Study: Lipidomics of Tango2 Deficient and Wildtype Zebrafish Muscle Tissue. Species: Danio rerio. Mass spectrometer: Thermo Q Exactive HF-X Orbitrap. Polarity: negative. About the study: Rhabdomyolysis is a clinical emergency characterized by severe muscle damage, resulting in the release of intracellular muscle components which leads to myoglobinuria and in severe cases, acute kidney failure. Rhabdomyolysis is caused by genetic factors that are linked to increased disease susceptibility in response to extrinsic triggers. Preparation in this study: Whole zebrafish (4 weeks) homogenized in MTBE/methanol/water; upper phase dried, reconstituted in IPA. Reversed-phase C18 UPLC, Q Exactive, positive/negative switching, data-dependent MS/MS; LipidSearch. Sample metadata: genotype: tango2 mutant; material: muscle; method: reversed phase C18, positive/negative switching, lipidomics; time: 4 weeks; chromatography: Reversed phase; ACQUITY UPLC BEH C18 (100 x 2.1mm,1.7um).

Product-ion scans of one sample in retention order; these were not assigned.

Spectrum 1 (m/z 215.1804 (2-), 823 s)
Very strong [>50%]	125.8725
Strong [20-50%]	157.8625 / 182.8596 / 194.9878
Medium [5-20%]	128.9953 / 153.1283 / 159.0429 / 166.9920 / 195.0063 / 217.5014
Weak [<5%]	60.6437 / 116.9952 / 122.8943 / 126.8805 / 164.9959 / 170.8705 / 197.1181 / 217.5271

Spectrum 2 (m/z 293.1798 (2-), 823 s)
Very strong [>50%]	96.9592 / 293.1797
Medium [5-20%]	252.9870 / 272.9962
Weak [<5%]	60.9442 / 60.9473 / 92.9946 / 169.1348 / 193.1600 / 206.9845 / 216.9906 / 224.9982 / 233.0027 / 236.6895 / 244.9842 / 264.9897

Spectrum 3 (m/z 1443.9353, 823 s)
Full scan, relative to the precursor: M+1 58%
Very strong [>50%]	152.9959 / 277.2171 / 279.2307 / 708.5327
Strong [20-50%]	281.2481 / 413.2111 / 561.2152 / 820.0578 / 1117.1577 / 1443.9408
Medium [5-20%]	143.1564 / 146.8744 / 169.0109 / 504.5334 / 645.8101 / 994.6173

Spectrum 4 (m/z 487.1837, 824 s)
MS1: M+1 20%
Very strong [>50%]	73.0397 / 259.1067 / 487.1836
Medium [5-20%]	85.0396 / 173.0580
Weak [<5%]	59.9232 / 162.8415 / 301.1157 / 303.1233 / 406.9935 / 446.9966 / 466.9885 / 484.6594

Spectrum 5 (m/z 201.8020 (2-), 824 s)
Very strong [>50%]	164.8357 / 201.8020
Strong [20-50%]	159.8933 / 166.8328
Weak [<5%]	141.8677 / 219.8454

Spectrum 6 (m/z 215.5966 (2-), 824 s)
Very strong [>50%]	125.8725
Strong [20-50%]	157.8626
Medium [5-20%]	126.8806 / 128.9956 / 166.9930 / 182.8601 / 194.9876
Weak [<5%]	60.9369 / 60.9400 / 116.9955 / 122.8935 / 127.8698 / 153.1277 / 170.8709 / 195.0064 / 197.1197 / 219.0738

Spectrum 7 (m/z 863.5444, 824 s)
Very strong [>50%]	215.0839
Strong [20-50%]	213.0149 / 215.0578
Medium [5-20%]	60.9363 / 97.9190 / 137.1815 / 176.0663 / 435.0248

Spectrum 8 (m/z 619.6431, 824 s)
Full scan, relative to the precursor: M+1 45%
Very strong [>50%]	619.6419
Strong [20-50%]	215.0532 / 215.0795
Medium [5-20%]	60.9364
Weak [<5%]	52.0350 / 60.9334 / 97.0030 / 228.1944 / 229.7623

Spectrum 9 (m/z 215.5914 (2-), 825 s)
Very strong [>50%]	125.8725
Strong [20-50%]	157.8625
Medium [5-20%]	126.8803 / 166.9922 / 182.8598 / 194.9876 / 219.1015
Weak [<5%]	61.9875 / 78.9181 / 116.9952 / 122.8935 / 127.8700 / 128.9954 / 159.0426 / 170.8701 / 195.0057 / 197.1183 / 201.8683

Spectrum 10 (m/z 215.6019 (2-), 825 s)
Very strong [>50%]	125.8725
Strong [20-50%]	157.8627
Medium [5-20%]	126.8804 / 159.0426 / 166.9927 / 182.8600 / 194.9873
Weak [<5%]	60.9417 / 61.9874 / 116.9952 / 122.8942 / 125.0230 / 128.9957 / 148.6143 / 170.8701 / 171.1021 / 195.0063 / 201.8663

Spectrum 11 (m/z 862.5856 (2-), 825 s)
Very strong [>50%]	60.9366 / 213.0143 / 301.6561 / 702.3244
Strong [20-50%]	64.1653 / 90.1373 / 113.8757 / 116.0884 / 145.0849 / 236.9714 / 314.6182 / 325.6248 / 622.8290

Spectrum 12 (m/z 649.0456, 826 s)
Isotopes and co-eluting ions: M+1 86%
Very strong [>50%]	649.0465
Medium [5-20%]	435.0239
Weak [<5%]	60.9401 / 185.2132 / 213.0148 / 236.7420 / 301.7068 / 347.0131 / 367.0193 / 387.0261 / 450.8185 / 521.0247 / 580.0524 / 628.1513 / 629.0435
